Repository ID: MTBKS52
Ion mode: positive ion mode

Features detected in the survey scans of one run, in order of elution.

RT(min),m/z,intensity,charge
15.27,527.495,2.2e1,-
15.27,308.278,2.2e1,-
15.27,973.458,2.0e1,-
15.27,533.451,1.8e1,-
15.28,449.229,3.2e1,-
15.28,678.635,2.9e1,-
15.28,656.553,2.6e1,-
15.29,314.269,2.7e1,-
15.29,453.755,2.6e1,-
15.29,100.959,2.1e1,-
15.30,508.239,5.5e1,-
15.30,800.472,4.6e1,-
15.30,624.579,3.8e1,-
15.30,526.485,3.0e1,-
15.30,651.622,1.9e1,-
15.31,371.084,7.8e1,-
15.31,561.090,6.9e1,-
15.31,596.231,5.1e1,-
15.31,512.481,3.7e1,-
15.31,520.449,3.5e1,-
15.31,616.529,3.3e1,-
15.31,554.134,2.7e1,-
15.31,794.505,2.6e1,-
15.31,641.212,2.4e1,-
15.31,642.554,2.1e1,-
15.31,657.202,2.0e1,-
15.31,441.290,7.9e1,-
15.31,562.489,7.4e1,-
15.31,615.210,7.2e1,-
15.31,566.526,5.1e1,-
15.31,510.465,4.8e1,-
15.31,337.257,3.5e1,-
15.31,529.209,3.3e1,-
15.31,138.977,2.6e1,-
15.31,497.453,1.9e1,-
15.31,728.645,1.6e1,-
15.32,633.374,5.1e1,-
15.32,270.269,4.3e1,-
15.32,572.468,3.1e1,-
15.32,565.517,3.1e1,-
15.32,600.501,3.0e1,-
15.32,676.620,2.9e1,-
15.32,539.498,2.6e1,-
15.32,511.460,2.0e1,-
15.32,514.505,1.8e1,-
15.33,599.363,6.8e1,-
15.33,522.465,5.3e1,1
15.33,630.548,3.2e1,-
15.33,664.610,2.9e1,-
15.33,672.591,2.7e1,-
15.33,556.541,2.3e1,-
15.33,103.964,1.7e1,-
15.33,510.330,1.6e1,-
15.33,659.586,1.5e1,-
15.34,600.372,8.0e1,1
15.34,427.273,6.6e1,-
15.34,245.874,3.5e1,-
15.34,609.567,2.6e1,-
15.34,575.483,2.6e1,-
15.34,241.880,1.8e1,-
15.34,521.450,1.7e1,-
15.35,182.962,6.8e1,-
15.35,634.581,4.4e1,-
15.35,662.603,3.3e1,-
15.35,525.475,2.6e1,-
15.35,117.965,2.3e1,-
15.35,456.419,1.7e1,-
15.36,588.503,5.4e1,-
15.36,660.591,3.4e1,-
15.36,494.444,3.2e1,-
15.36,595.555,3.1e1,-
15.36,113.967,2.2e1,-
15.36,573.479,1.9e1,-
15.36,716.635,1.7e1,-
15.37,568.526,5.0e1,-
15.37,576.509,4.9e1,-
15.37,636.589,3.8e1,-
15.37,532.448,2.7e1,-
15.37,665.618,2.2e1,-
15.37,799.474,4.9e1,-
15.37,560.471,4.2e1,-
15.37,582.541,4.2e1,-
15.37,593.532,3.5e1,-
15.37,646.571,3.4e1,-
15.37,690.638,2.7e1,-
15.37,544.444,1.9e1,-
15.38,610.581,3.8e1,-
15.38,284.903,3.3e1,-
15.38,664.614,3.0e1,-
15.38,678.625,2.9e1,-
15.38,498.459,2.8e1,-
15.38,486.456,1.9e1,-
15.39,596.565,5.2e1,-
15.39,622.580,5.0e1,-
15.39,546.453,3.7e1,-
15.39,482.432,2.5e1,-
15.39,504.425,1.7e1,-
15.40,522.460,5.3e1,-
15.40,624.596,4.0e1,-
15.40,605.546,2.8e1,-
15.40,146.984,2.3e1,-
15.40,666.652,2.0e1,-
15.40,542.525,1.8e1,-
15.41,589.516,3.0e1,-
15.41,579.523,2.9e1,-
15.41,603.520,2.8e1,-
15.41,617.532,2.2e1,-
15.41,533.441,1.6e1,-
15.42,574.482,4.1e1,-
15.42,658.568,2.8e1,-
15.42,649.576,2.8e1,-
15.42,639.613,1.8e1,-
15.42,700.617,1.6e1,-
15.42,554.522,5.7e1,-
15.42,733.380,4.9e1,-
15.42,165.992,3.8e1,-
15.42,529.219,2.4e1,-
15.42,470.437,2.2e1,-
15.42,670.566,2.1e1,-
15.42,765.395,1.9e1,-
15.42,500.481,1.8e1,-
15.42,718.679,1.6e1,-
15.43,548.475,5.5e1,-
15.43,582.556,4.8e1,-
15.43,661.610,2.4e1,-
15.44,383.255,6.3e1,-
15.44,510.468,5.1e1,-
15.44,604.533,4.8e1,-
15.44,496.461,4.4e1,-
15.44,660.583,3.4e1,-
15.44,603.533,2.3e1,-
15.45,144.984,6.0e1,-
15.45,608.560,5.9e1,-
15.45,508.449,3.7e1,-
15.45,609.572,3.2e1,-
15.45,563.483,3.0e1,-
15.45,494.429,2.8e1,-
15.45,686.612,2.6e1,-
15.45,599.378,2.5e1,-
15.45,138.978,2.1e1,-
15.46,590.515,5.1e1,-
15.46,587.482,2.0e1,-
15.46,547.456,2.0e1,-
15.47,618.557,4.7e1,-
15.47,526.497,4.4e1,1
15.47,558.471,3.2e1,-
15.47,607.563,3.1e1,-
15.47,702.629,2.2e1,-
15.48,621.565,4.1e1,-
15.48,553.514,3.4e1,-
15.48,512.474,3.3e1,-
15.48,635.570,3.0e1,-
15.48,623.592,2.7e1,-
15.48,284.904,2.7e1,-
15.48,518.434,2.1e1,-
15.48,513.491,2.1e1,-
15.48,480.424,2.1e1,-
15.48,694.578,2.0e1,-
15.48,100.967,1.9e1,-
15.48,182.962,5.0e1,-
15.48,568.538,4.7e1,-
15.48,337.257,4.5e1,-
15.48,674.598,4.3e1,-
15.48,525.484,3.0e1,-
15.48,523.466,3.0e1,-
15.48,506.452,2.9e1,-
15.48,572.478,2.9e1,-
15.48,156.991,1.9e1,-
15.48,927.141,1.6e1,-
15.49,574.492,4.8e1,-
15.49,413.257,3.3e1,-
15.49,514.501,1.8e1,-
15.49,583.555,1.7e1,-
15.50,334.294,6.4e1,-
15.50,576.510,6.3e1,-
15.50,620.563,5.1e1,-
15.50,663.595,2.3e1,-
15.50,679.610,2.0e1,-
15.51,608.569,6.4e1,-
15.51,540.508,6.2e1,-
15.51,622.571,5.7e1,-
15.51,510.460,4.7e1,-
15.51,245.871,3.1e1,-
15.51,110.021,2.2e1,-
15.51,555.524,1.9e1,-
15.52,441.295,8.1e1,-
15.52,552.510,7.5e1,-
15.52,590.524,6.4e1,-
15.52,546.463,3.7e1,-
15.53,566.527,6.8e1,-
15.53,186.978,5.4e1,-
15.53,223.980,4.8e1,-
15.53,637.589,3.3e1,-
15.53,532.452,2.7e1,-
15.53,273.151,2.0e1,-
15.53,643.545,1.5e1,-
15.53,522.466,6.1e1,-
15.53,618.543,5.2e1,-
15.53,531.236,4.1e1,-
15.53,560.471,3.9e1,-
